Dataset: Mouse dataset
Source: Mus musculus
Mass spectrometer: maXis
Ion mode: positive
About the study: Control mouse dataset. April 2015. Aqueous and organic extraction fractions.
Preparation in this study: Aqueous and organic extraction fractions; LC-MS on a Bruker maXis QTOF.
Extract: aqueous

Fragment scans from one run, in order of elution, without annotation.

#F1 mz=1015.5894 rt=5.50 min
> 319.241 [4]
> 337.250 [20]
> 338.254 [4]
> 462.266 [100]
> 463.269 [33]
> 464.269 [9]
> 480.277 [46]
> 481.276 [11]
> 482.276 [4]
> 498.285 [24]
> 499.288 [12]
> 500.286 [3]
> 516.294 [13]
> 517.301 [6]

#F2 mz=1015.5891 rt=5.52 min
> 126.023 [4]
> 319.242 [6]
> 337.251 [16]
> 338.256 [6]
> 462.264 [100]
> 463.268 [34]
> 464.269 [12]
> 480.276 [40]
> 481.279 [10]
> 482.278 [3]
> 498.286 [29]
> 499.286 [7]
> 500.285 [3]
> 516.297 [9]

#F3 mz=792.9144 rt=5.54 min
> 208.061 [7]
> 319.241 [8]
> 337.251 [24]
> 338.256 [10]
> 462.265 [100]
> 463.269 [25]
> 464.268 [8]
> 480.277 [21]
> 498.286 [8]
> 500.212 [33]
> 501.217 [12]
> 518.220 [9]
> 538.278 [11]
> 554.247 [11]

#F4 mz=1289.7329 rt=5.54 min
> 337.252 [10]
> 462.265 [100]
> 463.269 [29]
> 464.270 [10]
> 480.276 [73]
> 481.279 [20]
> 498.285 [58]
> 499.288 [21]
> 500.288 [6]
> 516.297 [32]
> 517.299 [9]
> 1031.587 [39]
> 1032.589 [27]
> 1033.588 [13]

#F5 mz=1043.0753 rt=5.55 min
> 337.251 [18]
> 462.265 [100]
> 463.268 [37]
> 464.270 [10]
> 480.275 [54]
> 481.277 [20]
> 498.286 [35]
> 499.289 [12]
> 516.295 [16]
> 520.269 [15]
> 538.279 [87]
> 539.281 [27]
> 1031.587 [10]
> 1032.593 [8]

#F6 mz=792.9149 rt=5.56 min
> 337.252 [27]
> 338.253 [7]
> 462.264 [100]
> 463.268 [31]
> 464.269 [11]
> 480.273 [19]
> 481.278 [7]
> 498.286 [7]
> 500.211 [39]
> 501.216 [15]
> 518.221 [12]
> 520.264 [8]
> 538.279 [13]
> 554.243 [18]

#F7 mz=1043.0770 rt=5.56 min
> 337.253 [18]
> 462.265 [100]
> 463.269 [31]
> 464.267 [10]
> 480.275 [53]
> 481.278 [16]
> 498.286 [37]
> 499.290 [11]
> 516.296 [16]
> 520.268 [17]
> 538.279 [82]
> 539.280 [25]
> 540.279 [12]
> 1031.583 [17]

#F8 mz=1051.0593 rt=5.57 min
> 337.249 [15]
> 462.266 [100]
> 463.269 [29]
> 464.265 [9]
> 480.276 [48]
> 481.280 [17]
> 498.285 [26]
> 499.289 [11]
> 500.211 [12]
> 516.298 [13]
> 520.268 [17]
> 538.278 [66]
> 539.279 [20]
> 1033.513 [11]

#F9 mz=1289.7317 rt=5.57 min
> 337.252 [15]
> 462.267 [100]
> 463.269 [36]
> 464.266 [10]
> 480.276 [68]
> 481.279 [21]
> 498.287 [61]
> 499.289 [18]
> 516.296 [31]
> 517.300 [9]
> 1031.584 [40]
> 1032.590 [26]
> 1033.588 [15]
> 1034.593 [7]

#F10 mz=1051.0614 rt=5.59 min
> 337.252 [14]
> 462.265 [100]
> 463.268 [27]
> 464.268 [13]
> 480.275 [43]
> 481.277 [17]
> 498.286 [28]
> 499.289 [7]
> 500.212 [10]
> 516.297 [12]
> 520.267 [18]
> 538.279 [73]
> 539.282 [14]
> 1031.580 [10]

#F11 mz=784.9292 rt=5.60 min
> 337.249 [26]
> 395.253 [10]
> 413.263 [14]
> 462.265 [100]
> 463.269 [34]
> 480.275 [30]
> 481.280 [13]
> 484.246 [10]
> 498.286 [10]
> 502.258 [18]
> 520.268 [25]
> 521.271 [10]
> 538.279 [78]
> 539.282 [23]

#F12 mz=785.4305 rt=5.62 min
> 337.251 [34]
> 338.254 [10]
> 395.254 [11]
> 413.264 [17]
> 462.264 [100]
> 463.267 [38]
> 464.265 [11]
> 480.275 [22]
> 484.244 [15]
> 498.288 [15]
> 502.258 [23]
> 520.267 [34]
> 538.279 [63]
> 539.281 [20]

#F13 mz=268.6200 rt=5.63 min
> 143.085 [52]
> 145.025 [79]
> 149.022 [55]
> 153.017 [78]
> 159.041 [55]
> 165.014 [39]
> 167.055 [44]
> 187.074 [56]
> 197.061 [51]
> 204.969 [38]
> 215.067 [100]
> 224.906 [41]
> 243.063 [70]
> 253.047 [67]

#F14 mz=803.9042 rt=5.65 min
> 208.061 [11]
> 227.143 [9]
> 319.240 [9]
> 337.251 [36]
> 338.254 [12]
> 462.266 [100]
> 463.267 [27]
> 464.267 [11]
> 480.274 [28]
> 498.286 [11]
> 500.212 [16]
> 516.187 [13]
> 518.186 [9]
> 534.190 [13]

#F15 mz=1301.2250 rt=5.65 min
> 462.266 [100]
> 463.268 [25]
> 480.275 [52]
> 481.281 [26]
> 498.287 [58]
> 499.290 [16]
> 516.296 [25]
> 517.297 [13]
> 538.277 [84]
> 539.282 [29]
> 1031.593 [36]
> 1032.600 [23]
> 1053.566 [34]
> 1055.569 [18]

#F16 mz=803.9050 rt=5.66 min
> 319.242 [8]
> 337.251 [31]
> 338.257 [13]
> 462.264 [100]
> 463.266 [25]
> 464.268 [9]
> 480.276 [18]
> 502.265 [7]
> 516.181 [9]
> 518.183 [9]
> 534.195 [9]
> 538.279 [17]
> 560.256 [10]
> 570.217 [8]

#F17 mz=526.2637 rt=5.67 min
> 126.020 [29]
> 148.003 [47]
> 213.164 [27]
> 319.243 [27]
> 337.251 [79]
> 395.255 [35]
> 413.265 [29]
> 462.265 [100]
> 463.269 [40]
> 474.243 [50]
> 474.745 [28]
> 484.244 [68]
> 502.253 [53]
> 520.265 [51]

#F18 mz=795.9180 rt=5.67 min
> 319.242 [17]
> 337.251 [35]
> 462.265 [100]
> 463.267 [42]
> 464.268 [14]
> 480.273 [28]
> 484.247 [12]
> 500.210 [37]
> 501.217 [16]
> 518.222 [15]
> 520.269 [19]
> 538.277 [43]
> 554.244 [20]
> 560.260 [18]

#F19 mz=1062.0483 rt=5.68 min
> 337.252 [23]
> 462.264 [100]
> 463.268 [35]
> 464.264 [13]
> 480.276 [35]
> 481.279 [13]
> 498.285 [15]
> 499.287 [11]
> 516.292 [8]
> 520.262 [13]
> 538.277 [36]
> 539.279 [15]
> 1053.582 [10]
> 1055.553 [8]

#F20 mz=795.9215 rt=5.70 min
> 337.251 [31]
> 338.253 [13]
> 462.264 [100]
> 463.267 [30]
> 464.266 [13]
> 480.274 [22]
> 500.213 [37]
> 502.259 [12]
> 518.222 [12]
> 520.268 [19]
> 538.277 [34]
> 539.286 [14]
> 554.244 [15]
> 560.260 [16]

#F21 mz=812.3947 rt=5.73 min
> 462.265 [100]
> 463.269 [47]
> 484.241 [49]
> 500.213 [93]
> 501.215 [40]
> 518.219 [61]
> 536.229 [38]
> 538.273 [63]
> 554.246 [60]
> 739.846 [57]
> 740.348 [60]
> 740.836 [48]
> 748.849 [48]
> 767.354 [38]

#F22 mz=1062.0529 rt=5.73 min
> 337.253 [37]
> 462.268 [100]
> 463.271 [29]
> 464.269 [14]
> 480.278 [47]
> 481.281 [26]
> 498.285 [52]
> 502.250 [10]
> 516.292 [17]
> 520.274 [11]
> 526.318 [12]
> 538.279 [29]
> 539.281 [22]
> 554.240 [20]

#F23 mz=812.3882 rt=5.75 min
> 462.268 [60]
> 463.267 [32]
> 480.278 [34]
> 484.248 [28]
> 500.210 [100]
> 502.253 [39]
> 518.224 [33]
> 519.208 [28]
> 520.270 [33]
> 536.233 [34]
> 538.274 [50]
> 554.243 [60]
> 555.239 [48]
> 739.857 [38]

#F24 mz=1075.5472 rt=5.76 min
> 337.251 [32]
> 338.245 [23]
> 462.262 [86]
> 463.269 [40]
> 480.276 [33]
> 501.213 [26]
> 502.252 [28]
> 520.265 [32]
> 538.281 [76]
> 554.246 [35]
> 560.259 [100]
> 561.262 [37]
> 1057.550 [23]
> 1075.546 [26]

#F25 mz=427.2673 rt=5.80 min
> 81.005 [12]
> 133.089 [12]
> 133.102 [26]
> 146.106 [12]
> 175.125 [12]
> 211.170 [13]
> 217.164 [19]
> 239.116 [14]
> 254.151 [13]
> 311.143 [13]
> 343.706 [15]
> 353.781 [12]
> 425.250 [22]
> 427.262 [100]

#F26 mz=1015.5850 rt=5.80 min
> 204.087 [10]
> 337.252 [29]
> 339.259 [8]
> 462.267 [100]
> 463.266 [36]
> 464.277 [19]
> 480.277 [42]
> 481.277 [15]
> 498.292 [41]
> 499.288 [10]
> 516.291 [12]
> 554.242 [8]
> 572.800 [7]
> 611.301 [7]

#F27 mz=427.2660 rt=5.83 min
> 107.046 [12]
> 121.099 [7]
> 128.111 [7]
> 137.098 [8]
> 137.117 [7]
> 156.051 [7]
> 222.148 [7]
> 248.181 [8]
> 351.207 [9]
> 355.260 [12]
> 408.667 [8]
> 410.151 [7]
> 425.284 [16]
> 427.266 [100]

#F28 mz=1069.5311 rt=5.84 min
> 204.084 [44]
> 340.253 [35]
> 462.265 [44]
> 480.269 [31]
> 500.206 [39]
> 520.262 [33]
> 538.273 [40]
> 551.148 [67]
> 554.243 [100]
> 555.258 [33]
> 560.260 [44]
> 1033.510 [31]
> 1051.547 [31]
> 1052.525 [36]

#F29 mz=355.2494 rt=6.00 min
> 159.118 [28]
> 171.116 [13]
> 193.134 [11]
> 202.093 [11]
> 207.135 [14]
> 211.139 [13]
> 213.163 [15]
> 228.027 [11]
> 235.132 [12]
> 255.041 [18]
> 261.202 [12]
> 309.674 [11]
> 353.223 [12]
> 355.246 [100]

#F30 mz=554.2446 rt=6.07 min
> 148.002 [49]
> 159.114 [24]
> 185.131 [25]
> 349.289 [25]
> 355.262 [43]
> 377.284 [37]
> 455.306 [23]
> 473.317 [31]
> 511.337 [25]
> 520.312 [24]
> 534.182 [23]
> 536.238 [83]
> 537.237 [30]
> 554.241 [100]

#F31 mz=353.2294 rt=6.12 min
> 117.067 [19]
> 133.101 [41]
> 149.130 [18]
> 165.090 [19]
> 180.101 [17]
> 185.135 [25]
> 231.164 [25]
> 241.152 [25]
> 243.142 [17]
> 247.069 [22]
> 257.143 [20]
> 263.153 [17]
> 287.123 [22]
> 353.225 [100]

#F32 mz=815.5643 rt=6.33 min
> 245.154 [10]
> 271.169 [17]
> 335.237 [29]
> 337.251 [8]
> 353.248 [100]
> 354.251 [28]
> 355.263 [71]
> 356.265 [14]
> 371.257 [44]
> 372.260 [11]
> 373.273 [60]
> 374.277 [12]
> 389.268 [35]
> 390.270 [10]

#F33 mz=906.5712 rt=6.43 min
> 339.266 [4]
> 464.282 [100]
> 465.285 [22]
> 466.283 [5]
> 480.276 [3]
> 482.292 [17]
> 483.293 [4]
> 500.303 [12]
> 501.308 [3]
> 502.308 [3]

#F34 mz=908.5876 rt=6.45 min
> 339.268 [4]
> 464.283 [100]
> 465.285 [24]
> 466.283 [6]
> 482.292 [15]
> 483.295 [4]
> 500.303 [13]
> 501.309 [4]

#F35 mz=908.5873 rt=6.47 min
> 339.268 [4]
> 464.282 [100]
> 465.285 [25]
> 466.283 [6]
> 482.292 [12]
> 483.294 [4]
> 500.302 [12]
> 501.307 [4]

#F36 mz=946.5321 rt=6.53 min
> 464.283 [4]
> 465.291 [3]
> 538.248 [100]
> 538.748 [11]
> 539.251 [36]
> 539.760 [2]
> 540.249 [10]
> 541.254 [4]
> 556.259 [20]
> 557.265 [9]
> 742.902 [3]
> 946.537 [8]

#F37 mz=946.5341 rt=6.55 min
> 464.283 [6]
> 465.284 [6]
> 482.293 [3]
> 504.269 [5]
> 538.249 [100]
> 538.745 [5]
> 539.253 [29]
> 540.251 [8]
> 541.250 [3]
> 556.258 [19]
> 557.263 [7]
> 558.264 [3]
> 742.391 [3]
> 946.539 [10]

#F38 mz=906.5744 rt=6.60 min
> 126.024 [2]
> 339.267 [6]
> 340.270 [3]
> 464.282 [100]
> 465.285 [30]
> 466.282 [8]
> 467.296 [3]
> 482.292 [23]
> 483.294 [6]
> 484.295 [3]
> 499.335 [6]
> 500.302 [15]
> 501.308 [5]

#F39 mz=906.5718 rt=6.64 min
> 244.097 [3]
> 328.158 [4]
> 339.270 [7]
> 429.265 [3]
> 430.279 [3]
> 464.281 [100]
> 465.287 [25]
> 466.278 [6]
> 482.291 [18]
> 483.296 [5]
> 499.335 [12]
> 500.303 [12]
> 501.308 [6]
> 538.252 [4]

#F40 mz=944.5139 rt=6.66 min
> 120.081 [14]
> 145.050 [10]
> 159.090 [14]
> 263.102 [10]
> 421.343 [20]
> 429.259 [10]
> 439.355 [17]
> 457.371 [15]
> 486.244 [9]
> 538.248 [100]
> 539.247 [40]
> 540.253 [11]
> 556.255 [21]
> 825.197 [11]

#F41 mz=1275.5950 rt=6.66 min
> 109.028 [31]
> 120.082 [16]
> 135.115 [15]
> 139.040 [14]
> 141.018 [14]
> 169.049 [100]
> 170.053 [13]
> 211.063 [15]
> 271.086 [33]
> 331.100 [97]
> 332.103 [15]
> 421.342 [13]
> 439.351 [15]
> 457.367 [23]

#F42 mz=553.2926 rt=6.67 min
> 135.116 [12]
> 144.100 [29]
> 148.100 [14]
> 164.035 [11]
> 177.054 [12]
> 201.166 [14]
> 211.145 [13]
> 331.191 [15]
> 392.277 [19]
> 465.241 [18]
> 475.336 [30]
> 518.203 [14]
> 538.241 [18]
> 553.295 [100]

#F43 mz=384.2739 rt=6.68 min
> 91.053 [17]
> 98.975 [23]
> 107.082 [21]
> 119.087 [17]
> 136.119 [16]
> 143.084 [13]
> 144.102 [29]
> 159.094 [14]
> 163.147 [30]
> 205.100 [12]
> 304.075 [13]
> 322.148 [16]
> 331.210 [17]
> 384.273 [100]

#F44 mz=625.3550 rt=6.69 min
> 271.207 [4]
> 272.206 [3]
> 289.214 [6]
> 393.967 [4]
> 413.977 [3]
> 455.984 [4]
> 475.990 [4]
> 477.988 [6]
> 478.990 [3]
> 540.005 [16]
> 541.007 [5]
> 558.019 [4]
> 622.028 [100]
> 623.030 [39]

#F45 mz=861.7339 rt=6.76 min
> 110.070 [56]
> 129.102 [51]
> 214.118 [34]
> 216.132 [40]
> 241.083 [62]
> 257.169 [34]
> 259.091 [31]
> 330.130 [100]
> 355.256 [32]
> 373.275 [95]
> 401.167 [44]
> 402.163 [68]
> 570.254 [31]
> 763.458 [31]

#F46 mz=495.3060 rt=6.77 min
> 133.099 [22]
> 227.175 [18]
> 261.227 [20]
> 301.160 [22]
> 337.249 [26]
> 355.268 [26]
> 411.216 [24]
> 417.234 [22]
> 429.232 [28]
> 453.256 [43]
> 465.250 [26]
> 466.251 [23]
> 483.275 [18]
> 495.305 [100]

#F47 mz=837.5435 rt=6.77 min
> 355.262 [4]
> 356.273 [2]
> 373.272 [16]
> 374.277 [5]
> 429.261 [19]
> 430.263 [6]
> 431.276 [100]
> 432.279 [21]
> 433.284 [2]
> 449.286 [11]
> 450.288 [2]

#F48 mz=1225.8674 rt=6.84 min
> 355.265 [71]
> 356.267 [20]
> 357.269 [2]
> 373.276 [100]
> 374.278 [33]
> 375.280 [4]
> 391.284 [9]
> 392.288 [2]
> 781.557 [2]
> 799.570 [7]
> 800.572 [5]
> 817.582 [34]
> 818.584 [19]
> 819.586 [4]

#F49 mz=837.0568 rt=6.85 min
> 355.264 [25]
> 356.266 [7]
> 373.274 [16]
> 374.277 [4]
> 426.321 [4]
> 431.279 [100]
> 432.281 [20]
> 449.288 [4]

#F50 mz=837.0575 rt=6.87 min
> 355.264 [23]
> 356.267 [6]
> 373.274 [15]
> 374.277 [4]
> 426.320 [3]
> 431.279 [100]
> 432.281 [18]
> 449.287 [4]

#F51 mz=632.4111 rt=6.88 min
> 213.163 [4]
> 245.153 [4]
> 337.252 [5]
> 355.263 [100]
> 356.265 [27]
> 357.270 [3]
> 373.272 [12]
> 374.276 [3]
> 429.232 [8]
> 447.242 [39]
> 448.245 [10]
> 465.253 [34]
> 466.255 [10]
> 483.261 [5]

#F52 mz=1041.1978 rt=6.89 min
> 355.263 [100]
> 356.266 [25]
> 373.273 [90]
> 374.276 [22]
> 623.404 [16]
> 623.909 [17]
> 632.411 [53]
> 632.911 [48]
> 633.412 [24]
> 817.575 [11]
> 837.519 [10]
> 855.527 [73]
> 856.525 [38]
> 857.534 [12]

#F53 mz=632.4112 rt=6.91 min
> 245.152 [4]
> 337.251 [4]
> 355.263 [100]
> 356.266 [27]
> 357.271 [4]
> 373.272 [14]
> 374.276 [4]
> 429.229 [9]
> 431.276 [5]
> 447.241 [44]
> 448.245 [14]
> 465.251 [36]
> 466.254 [12]
> 483.262 [5]

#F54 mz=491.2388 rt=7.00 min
> 135.119 [23]
> 145.104 [23]
> 173.134 [17]
> 191.134 [24]
> 201.159 [19]
> 224.140 [18]
> 365.283 [17]
> 429.230 [21]
> 431.254 [17]
> 447.240 [100]
> 448.248 [49]
> 465.251 [74]
> 466.260 [20]
> 489.315 [63]

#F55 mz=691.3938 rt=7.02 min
> 258.117 [2]
> 285.081 [2]
> 335.180 [2]
> 354.174 [2]
> 355.260 [4]
> 356.273 [3]
> 438.765 [2]
> 440.216 [2]
> 500.765 [3]
> 502.733 [3]
> 515.351 [2]
> 520.183 [3]
> 622.031 [2]
> 691.395 [100]

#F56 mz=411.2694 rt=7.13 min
> 147.114 [7]
> 159.119 [5]
> 215.104 [4]
> 246.091 [4]
> 250.941 [4]
> 269.187 [5]
> 278.215 [4]
> 299.070 [5]
> 305.298 [4]
> 321.054 [4]
> 341.238 [9]
> 355.089 [4]
> 409.257 [15]
> 411.271 [100]

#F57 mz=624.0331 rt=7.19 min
> 393.970 [4]
> 455.985 [3]
> 475.991 [3]
> 477.988 [5]
> 540.006 [13]
> 558.017 [4]
> 622.029 [100]
> 624.034 [4]

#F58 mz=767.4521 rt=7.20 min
> 110.070 [30]
> 129.101 [100]
> 136.075 [46]
> 141.018 [87]
> 193.160 [43]
> 203.181 [37]
> 215.178 [36]
> 217.194 [36]
> 221.187 [29]
> 229.194 [34]
> 405.360 [38]
> 423.360 [71]
> 441.371 [68]
> 442.376 [40]

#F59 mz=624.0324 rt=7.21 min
> 393.968 [3]
> 455.986 [3]
> 475.995 [5]
> 477.987 [4]
> 540.005 [11]
> 558.017 [4]
> 622.028 [100]
> 624.034 [2]

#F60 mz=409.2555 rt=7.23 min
> 121.100 [13]
> 133.104 [16]
> 135.114 [15]
> 147.112 [15]
> 173.129 [18]
> 216.059 [14]
> 323.216 [14]
> 324.085 [13]
> 336.234 [13]
> 341.235 [19]
> 353.250 [14]
> 354.238 [19]
> 359.251 [14]
> 409.254 [100]

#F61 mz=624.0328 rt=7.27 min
> 393.969 [3]
> 413.977 [2]
> 455.985 [2]
> 475.993 [3]
> 477.987 [5]
> 540.006 [13]
> 541.008 [2]
> 558.017 [4]
> 622.028 [100]
> 624.032 [4]

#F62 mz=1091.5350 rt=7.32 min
> 120.082 [9]
> 129.099 [12]
> 145.051 [11]
> 147.067 [9]
> 159.093 [15]
> 228.137 [8]
> 423.369 [10]
> 445.129 [9]
> 507.127 [19]
> 551.296 [9]
> 604.311 [8]
> 724.813 [8]
> 885.376 [8]
> 1091.534 [100]

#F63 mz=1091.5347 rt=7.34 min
> 127.040 [7]
> 141.020 [7]
> 145.049 [17]
> 185.093 [7]
> 203.181 [7]
> 282.146 [8]
> 405.347 [8]
> 423.363 [18]
> 424.363 [8]
> 505.316 [9]
> 507.130 [18]
> 508.125 [8]
> 964.445 [8]
> 1091.531 [100]

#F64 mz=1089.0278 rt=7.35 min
> 127.037 [54]
> 129.101 [83]
> 145.048 [100]
> 147.063 [49]
> 211.146 [47]
> 229.119 [44]
> 423.364 [51]
> 427.178 [42]
> 445.125 [43]
> 507.135 [73]
> 607.441 [44]
> 702.348 [47]
> 963.551 [49]
> 1040.815 [56]

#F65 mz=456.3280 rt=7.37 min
> 95.084 [20]
> 109.098 [21]
> 145.100 [30]
> 147.115 [26]
> 159.117 [28]
> 161.132 [22]
> 163.147 [21]
> 171.117 [24]
> 173.134 [24]
> 175.147 [30]
> 185.132 [28]
> 277.219 [31]
> 415.281 [23]
> 456.332 [100]

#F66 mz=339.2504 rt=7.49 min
> 105.072 [8]
> 158.926 [8]
> 170.076 [8]
> 211.098 [8]
> 215.101 [8]
> 226.138 [9]
> 228.094 [10]
> 230.133 [8]
> 249.132 [8]
> 266.166 [9]
> 313.200 [11]
> 314.896 [9]
> 321.233 [15]
> 339.251 [100]

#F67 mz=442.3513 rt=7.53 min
> 93.072 [10]
> 109.102 [18]
> 117.067 [13]
> 133.101 [14]
> 144.100 [27]
> 149.133 [12]
> 177.163 [11]
> 179.148 [13]
> 245.225 [13]
> 309.210 [11]
> 337.210 [11]
> 373.221 [19]
> 374.222 [13]
> 442.350 [100]

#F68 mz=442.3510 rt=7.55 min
> 133.102 [33]
> 135.119 [26]
> 161.093 [15]
> 162.137 [15]
> 181.077 [16]
> 204.189 [24]
> 213.157 [15]
> 229.198 [22]
> 264.063 [16]
> 337.201 [19]
> 341.231 [20]
> 346.045 [18]
> 367.149 [16]
> 442.350 [100]

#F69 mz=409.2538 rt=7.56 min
> 95.092 [10]
> 121.103 [10]
> 129.012 [10]
> 181.008 [10]
> 199.024 [16]
> 201.160 [12]
> 227.121 [11]
> 233.189 [12]
> 307.102 [11]
> 353.181 [11]
> 359.243 [11]
> 371.208 [10]
> 407.243 [12]
> 409.252 [100]

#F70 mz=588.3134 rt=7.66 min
> 109.029 [21]
> 171.007 [18]
> 184.073 [31]
> 207.006 [61]
> 225.013 [45]
> 250.051 [28]
> 251.048 [19]
> 268.059 [23]
> 286.068 [100]
> 413.227 [21]
> 414.233 [21]
> 500.220 [23]
> 559.009 [18]
> 563.290 [24]

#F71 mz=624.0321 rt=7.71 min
> 393.972 [3]
> 413.978 [3]
> 455.987 [3]
> 475.993 [3]
> 477.988 [5]
> 540.005 [12]
> 558.016 [4]
> 622.029 [100]
> 624.031 [3]

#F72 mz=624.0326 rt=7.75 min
> 393.969 [3]
> 413.976 [2]
> 415.971 [2]
> 475.991 [2]
> 477.988 [5]
> 540.005 [12]
> 558.015 [4]
> 622.029 [100]
> 624.031 [3]

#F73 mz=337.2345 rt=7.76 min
> 126.056 [6]
> 139.011 [6]
> 159.042 [6]
> 161.130 [9]
> 167.107 [6]
> 171.080 [6]
> 172.081 [6]
> 177.095 [6]
> 181.018 [11]
> 202.019 [6]
> 211.069 [6]
> 250.132 [6]
> 274.167 [8]
> 337.234 [100]

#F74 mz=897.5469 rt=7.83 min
> 147.122 [6]
> 183.112 [5]
> 256.122 [4]
> 357.276 [13]
> 411.326 [5]
> 437.193 [100]
> 437.305 [4]
> 438.197 [20]
> 440.306 [4]
> 447.242 [5]
> 453.366 [4]
> 457.327 [4]
> 483.305 [6]
> 507.290 [5]

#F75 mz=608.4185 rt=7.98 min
> 161.130 [8]
> 175.151 [8]
> 221.153 [7]
> 275.201 [9]
> 357.277 [100]
> 358.284 [23]
> 413.237 [12]
> 431.245 [59]
> 432.248 [15]
> 447.236 [7]
> 449.256 [47]
> 450.260 [13]
> 467.271 [17]
> 468.273 [9]

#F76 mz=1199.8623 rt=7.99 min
> 415.282 [100]
> 416.284 [33]
> 417.288 [7]
> 433.293 [14]
> 434.293 [5]
> 807.572 [17]
> 808.573 [13]
> 809.581 [3]

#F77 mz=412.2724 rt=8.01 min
> 107.081 [74]
> 109.101 [78]
> 137.097 [65]
> 144.102 [72]
> 147.116 [79]
> 149.097 [66]
> 149.133 [63]
> 175.145 [68]
> 262.197 [65]
> 341.234 [81]
> 357.284 [94]
> 358.275 [100]
> 395.233 [77]
> 397.273 [71]

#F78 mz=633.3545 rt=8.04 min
> 122.034 [10]
> 130.085 [20]
> 185.133 [13]
> 274.112 [13]
> 313.200 [9]
> 381.250 [10]
> 411.250 [12]
> 412.258 [11]
> 505.317 [11]
> 529.067 [10]
> 538.269 [10]
> 570.692 [10]
> 571.251 [11]
> 633.356 [100]

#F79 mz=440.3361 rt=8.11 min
> 109.100 [14]
> 113.962 [14]
> 119.083 [21]
> 121.102 [14]
> 135.115 [22]
> 144.103 [20]
> 145.047 [18]
> 149.132 [18]
> 163.148 [13]
> 175.148 [23]
> 201.162 [14]
> 203.189 [14]
> 204.126 [15]
> 440.336 [100]

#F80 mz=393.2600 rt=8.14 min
> 119.082 [15]
> 145.097 [15]
> 149.022 [15]
> 170.994 [11]
> 205.988 [11]
> 279.072 [11]
> 295.129 [14]
> 300.021 [10]
> 305.124 [11]
> 331.162 [14]
> 337.999 [10]
> 373.970 [16]
> 391.240 [19]
> 393.261 [100]

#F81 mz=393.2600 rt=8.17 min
> 149.024 [9]
> 150.026 [5]
> 153.092 [5]
> 184.075 [7]
> 245.077 [5]
> 261.076 [8]
> 264.972 [5]
> 272.857 [5]
> 317.178 [5]
> 322.896 [5]
> 329.989 [5]
> 375.251 [7]
> 391.244 [5]
> 393.260 [100]

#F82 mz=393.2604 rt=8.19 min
> 107.086 [5]
> 133.098 [5]
> 135.114 [5]
> 144.101 [7]
> 149.019 [5]
> 161.135 [4]
> 181.034 [4]
> 217.198 [7]
> 221.046 [4]
> 227.125 [4]
> 267.146 [3]
> 317.069 [3]
> 391.247 [20]
> 393.259 [100]

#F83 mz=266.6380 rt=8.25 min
> 104.107 [29]
> 112.990 [19]
> 118.920 [44]
> 124.999 [43]
> 135.923 [16]
> 136.932 [46]
> 154.940 [17]
> 162.948 [33]
> 166.063 [28]
> 172.950 [19]
> 180.958 [36]
> 184.074 [100]
> 216.978 [16]
> 235.099 [17]

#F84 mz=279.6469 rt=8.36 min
> 98.983 [15]
> 104.106 [29]
> 110.974 [17]
> 112.990 [19]
> 118.919 [18]
> 124.999 [78]
> 136.930 [38]
> 162.946 [40]
> 166.063 [28]
> 180.958 [36]
> 181.026 [27]
> 184.073 [100]
> 198.967 [16]
> 240.099 [60]

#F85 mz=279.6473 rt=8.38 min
> 104.106 [18]
> 110.975 [18]
> 112.990 [16]
> 118.920 [20]
> 125.000 [62]
> 136.930 [26]
> 154.942 [12]
> 162.947 [38]
> 166.062 [24]
> 180.957 [21]
> 181.027 [17]
> 184.073 [100]
> 198.967 [12]
> 240.100 [37]

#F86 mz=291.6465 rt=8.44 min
> 98.983 [18]
> 104.107 [30]
> 118.919 [29]
> 125.000 [62]
> 136.930 [39]
> 162.945 [59]
> 166.061 [31]
> 180.958 [49]
> 181.026 [15]
> 184.073 [100]
> 198.970 [14]
> 205.054 [15]
> 210.965 [13]
> 240.100 [36]

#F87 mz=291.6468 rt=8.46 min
> 104.109 [20]
> 111.982 [18]
> 112.994 [25]
> 118.919 [29]
> 125.001 [100]
> 131.001 [19]
> 136.931 [33]
> 153.020 [21]
> 162.946 [52]
> 166.063 [39]
> 180.958 [47]
> 181.026 [22]
> 184.074 [59]
> 240.097 [33]

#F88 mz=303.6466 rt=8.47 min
> 104.106 [19]
> 112.989 [23]
> 118.920 [23]
> 124.999 [49]
> 136.929 [17]
> 154.942 [18]
> 162.947 [53]
> 166.062 [39]
> 180.958 [21]
> 181.024 [35]
> 184.073 [100]
> 198.968 [14]
> 209.051 [13]
> 240.099 [34]

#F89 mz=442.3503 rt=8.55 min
> 133.103 [36]
> 144.102 [17]
> 149.095 [20]
> 149.128 [21]
> 161.133 [27]
> 165.091 [18]
> 184.078 [16]
> 185.129 [17]
> 191.174 [16]
> 199.154 [16]
> 203.179 [26]
> 245.222 [17]
> 367.193 [16]
> 442.354 [100]

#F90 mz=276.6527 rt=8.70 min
> 104.107 [37]
> 112.991 [37]
> 118.919 [15]
> 125.000 [14]
> 130.998 [13]
> 135.924 [14]
> 136.930 [54]
> 154.943 [14]
> 162.948 [35]
> 180.957 [32]
> 184.073 [100]
> 192.959 [21]
> 198.967 [23]
> 214.934 [12]

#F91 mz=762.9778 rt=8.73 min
> 104.107 [100]
> 184.073 [24]
> 393.259 [17]
> 459.246 [41]
> 460.253 [10]
> 478.330 [23]
> 479.329 [12]
> 485.772 [11]
> 486.277 [12]
> 496.334 [20]
> 515.314 [47]
> 515.814 [35]
> 518.320 [48]
> 762.980 [24]
